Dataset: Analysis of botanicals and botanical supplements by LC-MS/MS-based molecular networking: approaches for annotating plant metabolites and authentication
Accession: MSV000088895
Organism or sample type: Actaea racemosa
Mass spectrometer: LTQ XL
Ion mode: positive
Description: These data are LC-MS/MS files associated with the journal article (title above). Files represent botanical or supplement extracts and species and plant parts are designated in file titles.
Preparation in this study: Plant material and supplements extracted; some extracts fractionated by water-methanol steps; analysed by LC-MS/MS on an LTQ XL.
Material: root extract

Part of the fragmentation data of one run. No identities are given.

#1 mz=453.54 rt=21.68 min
197.10 , 31 / 239.15 , 37 / 257.16 , 55 / 309.40 , 32 / 311.40 , 42 / 339.40 , 56 / 351.47 , 35 / 363.39 , 70 / 365.39 , 92 / 379.40 , 51 / 381.32 , 125 / 383.51 , 154 / 389.41 , 32 / 399.42 , 42 / 407.52 , 107 / 417.45 , 188 / 425.53 , 89 / 435.45 , 999

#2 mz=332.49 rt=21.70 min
118.94 , 221 / 212.19 , 312 / 214.37 , 83 / 240.29 , 999

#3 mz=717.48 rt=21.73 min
215.10 , 472 / 221.12 , 385 / 259.27 , 938 / 265.27 , 360 / 309.32 , 695 / 327.33 , 410 / 353.24 , 719 / 397.32 , 554 / 485.54 , 317 / 529.50 , 450 / 547.52 , 440 / 575.77 , 665 / 585.57 , 295 / 591.51 , 999 / 629.51 , 663 / 673.55 , 433 / 674.74 , 366 / 699.55 , 267

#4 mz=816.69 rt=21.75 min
435.50 , 43 / 494.50 , 77 / 512.60 , 58 / 713.62 , 246 / 728.57 , 132 / 754.69 , 161 / 757.66 , 844 / 772.66 , 679 / 798.63 , 999

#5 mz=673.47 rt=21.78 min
215.18 , 727 / 221.14 , 445 / 259.23 , 419 / 265.20 , 705 / 353.35 , 999 / 391.32 , 516 / 397.32 , 688 / 437.57 , 335 / 441.33 , 275 / 459.45 , 251 / 529.63 , 365 / 547.45 , 653 / 585.30 , 611 / 612.81 , 755 / 627.78 , 269 / 629.09 , 244 / 629.70 , 657 / 655.45 , 484

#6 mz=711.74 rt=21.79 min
319.21 , 22 / 472.49 , 32 / 475.54 , 73 / 493.49 , 31 / 571.00 , 27 / 607.47 , 66 / 613.78 , 30 / 656.74 , 57 / 667.60 , 669 / 681.23 , 20 / 693.75 , 66 / 698.41 , 47 / 699.38 , 115 / 711.83 , 999

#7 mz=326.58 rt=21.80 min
184.13 , 32 / 186.20 , 999 / 187.28 , 109 / 326.45 , 104

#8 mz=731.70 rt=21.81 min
436.62 , 35 / 627.59 , 40 / 628.62 , 137 / 669.62 , 150 / 671.91 , 112 / 672.63 , 851 / 686.96 , 85 / 687.66 , 999 / 713.59 , 150

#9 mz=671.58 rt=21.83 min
201.06 , 58 / 219.15 , 88 / 247.27 , 36 / 407.53 , 81 / 417.52 , 83 / 435.53 , 519 / 453.52 , 413 / 573.71 , 33 / 585.40 , 31 / 599.68 , 96 / 627.70 , 999 / 671.59 , 44

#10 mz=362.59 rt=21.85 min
116.89 , 78 / 118.21 , 61 / 118.98 , 326 / 119.93 , 374 / 120.94 , 78 / 240.27 , 234 / 241.32 , 999 / 242.38 , 898 / 243.32 , 62 / 244.41 , 51 / 305.50 , 30

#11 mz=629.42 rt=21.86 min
215.21 , 280 / 221.10 , 246 / 259.06 , 393 / 265.09 , 267 / 309.48 , 194 / 353.23 , 389 / 415.53 , 62 / 441.26 , 104 / 497.50 , 103 / 503.52 , 999 / 509.25 , 102 / 541.53 , 295 / 554.83 , 60 / 569.70 , 124 / 585.52 , 466 / 586.52 , 66 / 605.82 , 114 / 611.20 , 64

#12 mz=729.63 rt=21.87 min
625.68 , 38 / 667.61 , 428 / 685.60 , 999 / 711.60 , 338

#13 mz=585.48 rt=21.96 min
177.10 , 376 / 215.03 , 226 / 221.14 , 280 / 223.15 , 78 / 259.11 , 461 / 265.37 , 400 / 267.13 , 74 / 309.11 , 152 / 327.14 , 75 / 353.31 , 93 / 365.41 , 137 / 371.35 , 81 / 397.34 , 92 / 409.38 , 124 / 453.55 , 162 / 459.39 , 999 / 497.44 , 310 / 541.58 , 351

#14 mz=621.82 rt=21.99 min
519.78 , 16 / 563.57 , 261 / 564.67 , 79 / 577.63 , 18 / 592.65 , 12 / 621.69 , 999

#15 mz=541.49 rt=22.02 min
171.03 , 81 / 177.09 , 380 / 215.17 , 316 / 221.19 , 224 / 259.14 , 327 / 265.21 , 226 / 267.30 , 86 / 283.48 , 66 / 309.17 , 230 / 327.37 , 109 / 353.28 , 110 / 371.29 , 157 / 397.48 , 121 / 415.47 , 999 / 453.39 , 217 / 497.44 , 456 / 523.32 , 140 / 532.58 , 64

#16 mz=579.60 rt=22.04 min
295.66 , 37 / 332.08 , 50 / 391.33 , 105 / 429.49 , 32 / 463.19 , 39 / 492.64 , 36 / 494.24 , 39 / 511.06 , 46 / 519.33 , 191 / 520.64 , 62 / 521.61 , 190 / 534.64 , 35 / 535.62 , 30 / 548.99 , 32 / 560.90 , 39 / 561.59 , 252 / 562.81 , 36 / 579.68 , 999

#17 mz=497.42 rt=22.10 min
171.00 , 146 / 177.10 , 277 / 215.16 , 260 / 221.05 , 104 / 223.28 , 63 / 255.02 , 73 / 259.20 , 344 / 265.13 , 155 / 283.31 , 172 / 327.32 , 60 / 353.34 , 58 / 371.34 , 999 / 391.14 , 70 / 409.42 , 174 / 439.42 , 74 / 453.27 , 147 / 475.36 , 76 / 488.40 , 94

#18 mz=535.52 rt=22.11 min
197.06 , 28 / 227.22 , 21 / 296.16 , 65 / 305.38 , 45 / 375.52 , 33 / 408.87 , 63 / 417.37 , 55 / 450.02 , 74 / 475.34 , 70 / 476.56 , 95 / 477.34 , 263 / 477.95 , 66 / 492.01 , 105 / 506.40 , 77 / 517.61 , 432 / 523.07 , 78 / 526.15 , 59 / 535.60 , 999

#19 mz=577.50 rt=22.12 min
519.56 , 999 / 520.54 , 114 / 577.61 , 638

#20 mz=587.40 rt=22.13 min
177.22 , 37 / 199.13 , 157 / 200.21 , 99 / 259.13 , 46 / 260.34 , 37 / 329.47 , 56 / 371.20 , 77 / 381.28 , 32 / 461.33 , 31 / 471.21 , 55 / 499.72 , 44 / 516.64 , 39 / 519.66 , 999 / 541.90 , 57 / 568.10 , 172 / 570.34 , 67 / 587.04 , 592 / 587.79 , 66

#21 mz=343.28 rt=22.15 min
110.93 , 17 / 175.19 , 23 / 189.44 , 23 / 199.25 , 42 / 205.10 , 22 / 215.32 , 70 / 217.06 , 167 / 224.84 , 19 / 231.14 , 57 / 240.28 , 352 / 246.26 , 18 / 274.98 , 46 / 283.31 , 32 / 287.06 , 39 / 301.47 , 31 / 325.25 , 115 / 326.95 , 31 / 343.31 , 999

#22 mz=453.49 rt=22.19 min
133.05 , 192 / 170.87 , 127 / 177.04 , 261 / 215.10 , 174 / 221.13 , 167 / 239.27 , 72 / 259.17 , 265 / 265.08 , 64 / 283.32 , 67 / 309.28 , 47 / 327.26 , 999 / 365.48 , 186 / 385.44 , 61 / 409.50 , 133 / 435.52 , 113

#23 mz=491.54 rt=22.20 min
297.40 , 51 / 372.97 , 46 / 375.21 , 63 / 389.54 , 69 / 401.63 , 34 / 403.52 , 77 / 418.88 , 32 / 422.95 , 206 / 431.53 , 60 / 432.55 , 321 / 433.53 , 999 / 434.53 , 104 / 445.49 , 92 / 447.42 , 75 / 473.49 , 390 / 491.61 , 865

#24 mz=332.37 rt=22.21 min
118.97 , 327 / 212.31 , 370 / 214.24 , 88 / 240.23 , 999

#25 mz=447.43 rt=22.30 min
261.11 , 62 / 263.50 , 42 / 297.43 , 48 / 344.09 , 32 / 379.09 , 65 / 387.73 , 301 / 388.90 , 395 / 389.55 , 999 / 403.49 , 55 / 429.42 , 378 / 447.56 , 255

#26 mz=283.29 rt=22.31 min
86.99 , 36 / 88.90 , 432 / 92.89 , 53 / 94.86 , 107 / 108.88 , 55 / 132.94 , 999 / 150.74 , 49 / 177.13 , 825 / 190.98 , 48 / 195.16 , 391 / 221.25 , 65 / 239.12 , 217 / 251.99 , 61 / 265.20 , 105 / 267.05 , 69 / 283.16 , 165

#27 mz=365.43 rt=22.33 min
133.07 , 542 / 151.06 , 40 / 170.80 , 126 / 177.01 , 121 / 195.09 , 54 / 215.17 , 191 / 220.98 , 46 / 239.17 , 999 / 259.02 , 143 / 306.27 , 33 / 321.54 , 80 / 347.37 , 54

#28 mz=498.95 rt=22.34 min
154.98 , 80 / 171.87 , 51 / 177.11 , 230 / 199.15 , 245 / 221.09 , 422 / 229.31 , 100 / 243.13 , 187 / 264.98 , 163 / 287.13 , 54 / 353.30 , 63 / 371.41 , 153 / 372.38 , 213 / 375.26 , 110 / 379.21 , 52 / 428.44 , 999 / 453.34 , 54 / 454.40 , 61 / 481.25 , 129

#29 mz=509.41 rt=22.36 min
165.99 , 113 / 188.05 , 406 / 210.21 , 326 / 232.08 , 478 / 254.23 , 231 / 258.17 , 270 / 276.17 , 155 / 280.22 , 406 / 289.17 , 107 / 302.22 , 279 / 324.29 , 150 / 377.41 , 178 / 395.44 , 101 / 419.53 , 135 / 439.37 , 999 / 465.62 , 133 / 478.31 , 107 / 481.57 , 91

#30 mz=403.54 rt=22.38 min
170.98 , 38 / 217.23 , 40 / 233.03 , 47 / 259.35 , 84 / 275.35 , 79 / 277.18 , 63 / 282.22 , 37 / 284.69 , 51 / 299.32 , 58 / 343.25 , 383 / 344.29 , 452 / 345.29 , 999 / 359.29 , 201 / 360.40 , 70 / 385.48 , 862 / 403.39 , 351

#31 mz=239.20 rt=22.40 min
88.78 , 418 / 132.96 , 999 / 151.09 , 82 / 177.10 , 214 / 195.11 , 106 / 221.12 , 53

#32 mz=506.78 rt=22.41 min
154.97 , 238 / 184.80 , 250 / 199.20 , 511 / 221.21 , 403 / 251.59 , 296 / 277.61 , 333 / 299.62 , 307 / 343.63 , 460 / 365.77 , 239 / 428.42 , 999 / 436.89 , 901 / 439.27 , 245 / 449.78 , 280 / 462.22 , 427 / 463.68 , 359 / 476.69 , 763 / 488.49 , 207 / 506.47 , 294

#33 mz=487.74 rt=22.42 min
166.12 , 140 / 187.94 , 243 / 210.06 , 290 / 232.18 , 387 / 254.08 , 189 / 258.24 , 156 / 276.11 , 158 / 280.21 , 266 / 302.21 , 307 / 324.28 , 137 / 333.35 , 102 / 346.33 , 92 / 357.38 , 78 / 377.27 , 100 / 417.26 , 999 / 417.96 , 85 / 443.46 , 106 / 465.42 , 87

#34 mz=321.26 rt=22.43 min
132.90 , 269 / 151.04 , 59 / 170.95 , 57 / 177.02 , 189 / 195.04 , 999 / 215.15 , 109 / 259.03 , 41 / 277.31 , 50

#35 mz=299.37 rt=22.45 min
146.86 , 102 / 159.32 , 328 / 186.39 , 124 / 187.28 , 119 / 190.89 , 156 / 196.22 , 54 / 210.87 , 334 / 212.35 , 420 / 222.38 , 84 / 243.05 , 142 / 253.48 , 176 / 255.14 , 312 / 257.12 , 84 / 271.34 , 174 / 272.11 , 60 / 281.19 , 174 / 282.31 , 188 / 299.26 , 999

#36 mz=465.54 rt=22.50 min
166.04 , 151 / 177.10 , 67 / 188.06 , 203 / 210.17 , 328 / 232.14 , 265 / 254.06 , 288 / 258.14 , 134 / 276.06 , 103 / 280.13 , 260 / 289.27 , 65 / 302.09 , 119 / 324.18 , 112 / 333.38 , 172 / 373.31 , 63 / 377.39 , 77 / 395.40 , 999 / 419.49 , 66 / 443.33 , 78

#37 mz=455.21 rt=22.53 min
134.97 , 45 / 155.68 , 41 / 177.04 , 273 / 199.30 , 377 / 219.25 , 42 / 221.25 , 476 / 229.23 , 56 / 243.29 , 460 / 265.20 , 48 / 273.17 , 141 / 307.28 , 49 / 309.33 , 97 / 327.35 , 106 / 362.42 , 59 / 384.71 , 999 / 387.49 , 79 / 432.58 , 101 / 437.66 , 258

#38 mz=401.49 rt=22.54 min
261.33 , 14 / 274.38 , 18 / 275.17 , 16 / 282.49 , 29 / 298.48 , 21 / 311.50 , 178 / 312.38 , 342 / 325.45 , 46 / 330.17 , 14 / 340.70 , 30 / 342.57 , 22 / 343.31 , 330 / 344.33 , 75 / 383.49 , 13 / 385.33 , 11 / 401.44 , 999

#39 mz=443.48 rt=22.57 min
132.99 , 48 / 166.01 , 147 / 187.93 , 221 / 210.11 , 327 / 232.16 , 317 / 236.18 , 47 / 254.12 , 191 / 258.27 , 112 / 276.18 , 119 / 280.25 , 220 / 289.33 , 45 / 302.20 , 180 / 324.30 , 70 / 333.33 , 93 / 373.35 , 999 / 385.36 , 74 / 421.34 , 52 / 437.54 , 77

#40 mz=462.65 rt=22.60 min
161.85 , 419 / 221.19 , 307 / 265.37 , 637 / 277.32 , 441 / 291.10 , 333 / 309.15 , 353 / 353.06 , 648 / 384.70 , 744 / 393.03 , 771 / 418.42 , 734 / 419.39 , 898 / 432.99 , 845 / 440.37 , 691 / 441.05 , 551 / 444.18 , 869 / 444.99 , 999 / 453.09 , 862 / 462.85 , 393

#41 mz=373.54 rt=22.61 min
132.91 , 286 / 144.07 , 178 / 165.97 , 470 / 176.95 , 182 / 187.97 , 810 / 210.10 , 999 / 210.72 , 53 / 217.15 , 89 / 221.18 , 52 / 232.10 , 967 / 232.71 , 136 / 253.98 , 371 / 254.96 , 59 / 276.14 , 188 / 284.63 , 47 / 329.41 , 232 / 351.25 , 301 / 355.37 , 266

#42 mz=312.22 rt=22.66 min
110.92 , 51 / 117.93 , 66 / 172.21 , 135 / 196.27 , 126 / 243.87 , 135 / 252.40 , 66 / 256.17 , 511 / 294.35 , 388 / 296.54 , 339 / 303.34 , 83 / 312.62 , 999

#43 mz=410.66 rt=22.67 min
133.08 , 220 / 154.97 , 94 / 177.02 , 190 / 199.12 , 198 / 216.38 , 50 / 221.21 , 350 / 229.09 , 75 / 243.14 , 257 / 247.30 , 60 / 265.16 , 66 / 273.08 , 77 / 283.37 , 74 / 284.36 , 167 / 335.85 , 49 / 340.19 , 999 / 342.13 , 66 / 342.88 , 63 / 393.49 , 48

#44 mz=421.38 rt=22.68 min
133.04 , 48 / 143.91 , 45 / 166.06 , 81 / 177.04 , 50 / 188.16 , 150 / 210.04 , 299 / 232.13 , 247 / 254.09 , 214 / 258.11 , 93 / 276.17 , 50 / 280.21 , 152 / 298.07 , 40 / 302.25 , 107 / 324.19 , 82 / 329.30 , 38 / 333.24 , 45 / 351.28 , 999 / 377.39 , 43

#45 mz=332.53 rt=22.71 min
118.96 , 381 / 212.26 , 478 / 214.26 , 111 / 240.31 , 999

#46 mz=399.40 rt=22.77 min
132.98 , 60 / 144.05 , 37 / 165.99 , 76 / 188.09 , 204 / 210.04 , 205 / 229.18 , 36 / 232.03 , 295 / 254.14 , 58 / 258.20 , 56 / 276.21 , 79 / 280.23 , 69 / 296.32 , 37 / 302.21 , 110 / 329.24 , 999 / 329.85 , 45 / 333.31 , 45 / 377.32 , 50 / 393.37 , 39

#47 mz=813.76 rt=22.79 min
312.94 , 49 / 467.44 , 38 / 549.60 , 39 / 633.14 , 57 / 665.78 , 35 / 670.66 , 41 / 712.04 , 43 / 738.06 , 43 / 745.05 , 112 / 753.68 , 674 / 754.69 , 67 / 755.90 , 615 / 756.93 , 111 / 770.78 , 38 / 795.95 , 148 / 801.57 , 118 / 804.35 , 41 / 813.81 , 999

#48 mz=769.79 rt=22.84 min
275.18 , 32 / 581.94 , 25 / 591.66 , 22 / 665.55 , 33 / 681.49 , 46 / 701.17 , 42 / 709.71 , 98 / 711.11 , 114 / 711.83 , 278 / 712.94 , 60 / 724.70 , 69 / 733.74 , 25 / 739.13 , 80 / 741.74 , 35 / 748.75 , 32 / 751.83 , 51 / 752.79 , 55 / 769.83 , 999

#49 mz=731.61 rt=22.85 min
220.92 , 218 / 229.29 , 310 / 264.93 , 271 / 273.29 , 190 / 309.22 , 477 / 353.22 , 999 / 397.49 , 285 / 415.68 , 113 / 423.79 , 124 / 441.66 , 171 / 493.41 , 181 / 503.53 , 368 / 591.41 , 662 / 625.57 , 190 / 643.46 , 435 / 671.85 , 172 / 687.65 , 639 / 697.12 , 138

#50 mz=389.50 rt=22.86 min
196.90 , 63 / 231.14 , 103 / 249.26 , 100 / 268.43 , 236 / 269.37 , 135 / 272.78 , 120 / 283.29 , 159 / 319.53 , 327 / 331.15 , 88 / 345.21 , 62 / 346.26 , 653 / 351.50 , 63 / 353.67 , 71 / 355.32 , 116 / 359.39 , 105 / 366.93 , 105 / 371.38 , 83 / 389.42 , 999

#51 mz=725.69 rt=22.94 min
389.25 , 60 / 420.45 , 43 / 434.17 , 51 / 487.35 , 102 / 532.66 , 65 / 534.56 , 106 / 570.47 , 34 / 589.09 , 34 / 623.81 , 63 / 640.48 , 41 / 656.47 , 43 / 665.78 , 142 / 667.15 , 286 / 667.86 , 582 / 668.82 , 103 / 681.69 , 48 / 707.90 , 140 / 725.75 , 999

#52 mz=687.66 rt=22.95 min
221.25 , 304 / 229.27 , 159 / 265.18 , 360 / 270.86 , 99 / 273.00 , 524 / 309.17 , 426 / 353.22 , 181 / 397.34 , 166 / 405.17 , 201 / 441.25 , 166 / 459.58 , 189 / 547.50 , 999 / 555.37 , 148 / 599.51 , 306 / 616.41 , 96 / 643.34 , 545 / 669.29 , 120 / 687.28 , 235

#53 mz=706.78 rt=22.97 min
265.05 , 73 / 352.99 , 33 / 354.22 , 53 / 443.25 , 44 / 461.62 , 33 / 495.30 , 35 / 528.33 , 38 / 548.57 , 46 / 549.54 , 77 / 601.56 , 39 / 603.68 , 46 / 645.52 , 31 / 661.81 , 31 / 678.66 , 33 / 689.02 , 153 / 689.63 , 999

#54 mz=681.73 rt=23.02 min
279.32 , 65 / 348.92 , 41 / 353.68 , 110 / 438.88 , 87 / 497.70 , 42 / 505.79 , 77 / 534.61 , 35 / 547.77 , 30 / 579.69 , 97 / 580.69 , 37 / 623.10 , 99 / 623.71 , 455 / 624.65 , 64 / 647.64 , 46 / 652.11 , 103 / 663.66 , 285 / 664.75 , 30 / 681.62 , 999

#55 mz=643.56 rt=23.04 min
221.04 , 670 / 229.15 , 305 / 265.20 , 316 / 273.15 , 653 / 309.05 , 432 / 353.09 , 245 / 379.40 , 133 / 397.16 , 120 / 415.42 , 199 / 423.55 , 112 / 485.46 , 139 / 503.03 , 329 / 503.64 , 999 / 555.58 , 388 / 599.49 , 264 / 625.50 , 363 / 638.81 , 211 / 643.64 , 214

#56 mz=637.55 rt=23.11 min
275.97 , 44 / 479.39 , 47 / 517.77 , 118 / 544.10 , 73 / 578.68 , 299 / 579.72 , 999 / 580.70 , 91 / 591.86 , 50 / 592.59 , 60 / 615.35 , 46 / 619.57 , 260 / 628.95 , 155 / 637.67 , 828

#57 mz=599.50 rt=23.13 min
177.07 , 151 / 221.13 , 289 / 229.21 , 334 / 265.30 , 154 / 273.04 , 259 / 283.35 , 94 / 309.18 , 66 / 327.37 , 128 / 335.22 , 77 / 353.06 , 129 / 361.50 , 71 / 371.61 , 78 / 415.56 , 184 / 459.47 , 999 / 482.03 , 68 / 511.47 , 250 / 555.58 , 480 / 581.26 , 217

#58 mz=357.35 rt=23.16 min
111.00 , 45 / 129.23 , 17 / 193.94 , 26 / 200.93 , 21 / 212.51 , 41 / 253.34 , 62 / 254.32 , 64 / 255.55 , 18 / 259.30 , 23 / 267.36 , 40 / 269.23 , 53 / 299.22 , 123 / 301.09 , 42 / 311.31 , 201 / 313.57 , 16 / 315.25 , 18 / 339.27 , 77 / 357.49 , 999

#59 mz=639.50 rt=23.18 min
226.99 , 145 / 419.69 , 162 / 443.28 , 237 / 499.49 , 141 / 513.83 , 99 / 514.45 , 180 / 519.39 , 107 / 553.85 , 84 / 559.28 , 84 / 565.81 , 87 / 574.75 , 68 / 579.68 , 425 / 581.30 , 99 / 595.71 , 60 / 609.66 , 257 / 611.64 , 118 / 621.97 , 91 / 639.79 , 999

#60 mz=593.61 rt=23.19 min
332.11 , 35 / 349.21 , 43 / 421.50 , 114 / 447.53 , 31 / 490.52 , 24 / 534.91 , 165 / 535.67 , 767 / 536.53 , 80 / 565.78 , 58 / 575.60 , 323 / 576.72 , 35 / 593.62 , 999

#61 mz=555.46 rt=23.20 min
177.02 , 349 / 184.96 , 122 / 221.05 , 324 / 223.21 , 54 / 229.01 , 301 / 265.22 , 159 / 273.23 , 385 / 283.38 , 57 / 309.20 , 223 / 327.34 , 153 / 353.18 , 153 / 371.30 , 170 / 379.25 , 51 / 397.31 , 70 / 415.35 , 999 / 423.40 , 77 / 467.44 , 236 / 511.55 , 244

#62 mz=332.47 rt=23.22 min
116.90 , 33 / 118.94 , 392 / 212.21 , 564 / 214.27 , 134 / 240.31 , 999

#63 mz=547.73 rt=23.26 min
489.55 , 999 / 490.48 , 301 / 547.63 , 468

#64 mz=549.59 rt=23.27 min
333.31 , 68 / 408.62 , 53 / 412.94 , 67 / 433.19 , 35 / 461.30 , 40 / 477.65 , 113 / 481.11 , 83 / 481.95 , 31 / 489.50 , 136 / 490.61 , 239 / 491.62 , 999 / 505.76 , 94 / 507.74 , 41 / 531.32 , 383 / 532.04 , 107 / 532.86 , 36 / 540.75 , 59 / 549.74 , 746

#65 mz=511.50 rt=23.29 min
177.08 , 347 / 184.77 , 96 / 221.23 , 180 / 229.20 , 192 / 239.19 , 58 / 265.16 , 244 / 273.16 , 341 / 283.15 , 126 / 309.15 , 82 / 311.92 , 59 / 327.34 , 114 / 335.53 , 42 / 353.36 , 79 / 371.43 , 999 / 379.41 , 55 / 423.54 , 230 / 467.35 , 185 / 482.14 , 35

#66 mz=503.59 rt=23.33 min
445.42 , 999 / 446.57 , 204 / 503.47 , 179

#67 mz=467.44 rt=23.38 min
132.90 , 47 / 177.09 , 189 / 184.81 , 114 / 221.03 , 193 / 229.13 , 104 / 239.25 , 46 / 265.05 , 58 / 273.19 , 289 / 283.29 , 94 / 309.18 , 76 / 327.24 , 999 / 379.39 , 107 / 423.38 , 136

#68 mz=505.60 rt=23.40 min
259.36 , 78 / 276.21 , 66 / 277.22 , 50 / 311.46 , 136 / 355.43 , 111 / 357.25 , 99 / 387.46 , 47 / 401.61 , 73 / 431.40 , 60 / 433.23 , 122 / 436.86 , 62 / 445.69 , 144 / 447.34 , 701 / 448.82 , 221 / 462.26 , 184 / 487.63 , 999 / 496.17 , 122 / 505.47 , 875

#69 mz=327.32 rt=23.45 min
133.01 , 999 / 176.90 , 366 / 194.91 , 47 / 220.95 , 156 / 239.27 , 172 / 265.20 , 30 / 283.26 , 176 / 309.16 , 59

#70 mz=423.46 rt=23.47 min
132.98 , 129 / 177.02 , 332 / 184.85 , 145 / 195.13 , 63 / 221.22 , 82 / 229.23 , 146 / 265.29 , 124 / 270.32 , 67 / 272.95 , 41 / 283.18 , 999 / 291.24 , 81 / 335.39 , 183 / 379.48 , 94

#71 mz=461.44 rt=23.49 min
293.25 , 78 / 303.33 , 36 / 328.16 , 36 / 372.38 , 84 / 392.86 , 80 / 399.40 , 41 / 401.52 , 87 / 402.47 , 276 / 403.46 , 460 / 433.63 , 76 / 443.54 , 999 / 461.68 , 751

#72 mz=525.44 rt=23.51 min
176.88 , 37 / 188.21 , 50 / 210.08 , 64 / 232.09 , 65 / 254.24 , 72 / 265.27 , 49 / 276.38 , 63 / 287.16 , 98 / 309.26 , 111 / 331.44 , 72 / 353.41 , 50 / 371.41 , 55 / 439.35 , 261 / 494.17 , 50 / 507.37 , 31 / 516.57 , 999 / 525.51 , 177

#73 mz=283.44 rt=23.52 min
88.82 , 619 / 132.95 , 999 / 177.05 , 969 / 195.16 , 266 / 221.30 , 105 / 239.21 , 197 / 265.25 , 88

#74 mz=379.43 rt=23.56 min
133.01 , 439 / 141.07 , 38 / 151.17 , 61 / 177.13 , 158 / 184.88 , 134 / 195.10 , 51 / 221.18 , 39 / 229.18 , 179 / 239.09 , 999 / 273.17 , 143 / 335.41 , 55
